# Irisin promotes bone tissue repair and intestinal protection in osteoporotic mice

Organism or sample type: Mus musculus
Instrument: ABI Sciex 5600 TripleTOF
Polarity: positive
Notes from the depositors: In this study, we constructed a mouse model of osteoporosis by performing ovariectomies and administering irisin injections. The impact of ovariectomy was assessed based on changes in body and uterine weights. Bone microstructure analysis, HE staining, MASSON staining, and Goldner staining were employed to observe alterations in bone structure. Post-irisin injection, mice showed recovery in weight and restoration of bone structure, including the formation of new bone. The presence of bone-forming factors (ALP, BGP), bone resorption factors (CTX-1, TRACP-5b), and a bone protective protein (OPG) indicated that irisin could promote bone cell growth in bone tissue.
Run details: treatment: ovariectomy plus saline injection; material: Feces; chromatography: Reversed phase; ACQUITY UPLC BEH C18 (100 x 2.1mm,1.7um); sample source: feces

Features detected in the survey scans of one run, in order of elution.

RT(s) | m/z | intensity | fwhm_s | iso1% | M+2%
135 | 130.0653 | 1.4e6 | 9 | - | -
135 | 183.1020 | 1.3e6 | 14 | - | -
135 | 381.1528 | 1.2e6 | 5 | - | -
135 | 254.1395 | 1.1e6 | 7 | - | -
135 | 373.1978 | 1.1e6 | 13 | - | -
136 | 281.1502 | 1.0e7 | 5 | 15 | -
136 | 340.1508 | 2.8e6 | 5 | - | -
136 | 197.0924 | 2.3e6 | 9 | - | -
136 | 337.1402 | 2.0e6 | 14 | - | -
136 | 287.1608 | 1.9e6 | 32 | - | -
136 | 303.1708 | 1.8e6 | 5 | - | -
136 | 347.1905 | 1.8e6 | 4 | - | -
136 | 412.2913 | 1.6e6 | 5 | - | -
136 | 374.2293 | 1.6e6 | 9 | - | -
136 | 132.0810 | 1.5e6 | 6 | - | -
136 | 299.1758 | 1.1e6 | 3 | - | -
136 | 310.1405 | 1.0e6 | 16 | - | -
136 | 192.1386 | 7.7e6 | 6 | 11 | -
136 | 90.9677 | 3.5e6 | 7 | - | -
136 | 264.1599 | 2.8e6 | 5 | - | -
136 | 585.3757 | 2.5e6 | 5 | - | -
136 | 200.0476 | 2.1e6 | 5 | - | -
136 | 391.2443 | 1.9e6 | 5 | - | -
136 | 356.2187 | 1.9e6 | 6 | - | -
136 | 202.1805 | 1.8e6 | 9 | - | -
136 | 304.1771 | 1.7e6 | 5 | - | -
136 | 339.1558 | 1.4e6 | 22 | - | -
136 | 332.1617 | 1.2e6 | 9 | - | -
136 | 207.1237 | 1.2e6 | 7 | - | -
137 | 137.0092 | 8.1e6 | 7 | - | -
137 | 228.1349 | 6.3e6 | 9 | 10 | -
137 | 226.1079 | 4.8e6 | 7 | - | -
137 | 423.1987 | 2.5e6 | 9 | - | -
137 | 272.2340 | 1.2e6 | 4 | - | -
138 | 266.1632 | 6.3e6 | 4 | 29 | -
138 | 163.0426 | 5.8e6 | 4 | - | -
138 | 238.1079 | 4.5e6 | 5 | - | -
138 | 299.0815 | 3.4e6 | 4 | - | -
138 | 281.1140 | 2.6e6 | 9 | - | -
138 | 251.1032 | 2.6e6 | 5 | - | -
138 | 186.1492 | 2.3e6 | 7 | - | -
138 | 108.9781 | 1.7e6 | 7 | - | -
138 | 150.1280 | 1.3e6 | 11 | - | -
138 | 145.0320 | 1.3e6 | 3 | - | -
138 | 252.1711 | 1.2e6 | 5 | - | -
138 | 241.6583 | 1.1e6 | 3 | - | -
138 | 253.1915 | 1.1e6 | 18 | - | -
138 | 371.2297 | 1.0e6 | 14 | - | -
138 | 387.1773 | 1.0e6 | 12 | - | -
138 | 322.2133 | 9.3e6 | 5 | 21 | -
138 | 263.1033 | 3.9e6 | 5 | - | -
138 | 232.1741 | 2.7e6 | 13 | - | -
138 | 285.1814 | 2.6e6 | 10 | - | -
138 | 296.1135 | 2.2e6 | 5 | - | -
138 | 346.2343 | 1.3e6 | 8 | - | -
138 | 588.2024 | 1.2e6 | 3 | - | -
138 | 200.1073 | 1.0e6 | 3 | - | -
139 | 245.1614 | 7.2e6 | 7 | 10 | -
139 | 233.1501 | 4.1e6 | 5 | - | -
139 | 259.2022 | 1.7e6 | 11 | - | -
139 | 333.1564 | 1.4e6 | 5 | - | -
139 | 271.1783 | 1.3e6 | 3 | - | -
139 | 200.1397 | 1.3e6 | 9 | - | -
139 | 258.0801 | 1.2e6 | 8 | - | -
139 | 289.1402 | 1.1e6 | 10 | - | -
140 | 316.2127 | 1.0e7 | 4 | 15 | -
140 | 283.1758 | 5.2e6 | 9 | - | -
140 | 344.1822 | 4.0e6 | 15 | - | -
140 | 290.1898 | 3.7e6 | 5 | 60 | -
140 | 305.1579 | 3.3e6 | 8 | - | -
140 | 341.1002 | 2.2e6 | 5 | - | -
140 | 316.1873 | 1.8e6 | 10 | - | -
140 | 321.1317 | 1.6e6 | 10 | - | -
140 | 313.1401 | 1.3e6 | 11 | - | -
140 | 298.2133 | 1.2e6 | 4 | - | -
141 | 286.1768 | 4.6e6 | 12 | 13 | -
141 | 252.1599 | 2.2e6 | 5 | - | -
141 | 317.1713 | 2.0e6 | 7 | - | -
141 | 256.1185 | 1.9e6 | 9 | - | -
141 | 153.1024 | 1.6e6 | 8 | - | -
141 | 187.1234 | 1.2e6 | 12 | - | -
141 | 402.2132 | 4.6e6 | 5 | 23 | -
141 | 217.0711 | 3.4e6 | 6 | - | -
141 | 301.1764 | 3.1e6 | 9 | - | -
141 | 229.6365 | 1.1e6 | 5 | - | -
142 | 323.1609 | 6.3e6 | 10 | 15 | -
142 | 207.1019 | 5.2e6 | 5 | - | -
142 | 277.1189 | 5.2e6 | 22 | - | -
142 | 273.1603 | 3.7e6 | 5 | - | -
142 | 227.1506 | 3.4e6 | 8 | - | -
142 | 340.1873 | 1.3e6 | 18 | - | -
142 | 260.1035 | 1.1e6 | 5 | - | -
143 | 300.1925 | 3.3e6 | 8 | - | -
143 | 288.0872 | 3.3e6 | 5 | - | -
143 | 249.1236 | 2.4e6 | 15 | - | -
143 | 435.1294 | 2.3e6 | 5 | - | -
143 | 330.2030 | 2.1e6 | 10 | - | -
143 | 248.0922 | 1.5e6 | 6 | - | -
143 | 134.0966 | 1.3e6 | 6 | - | -
143 | 221.1163 | 1.2e6 | 3 | - | -
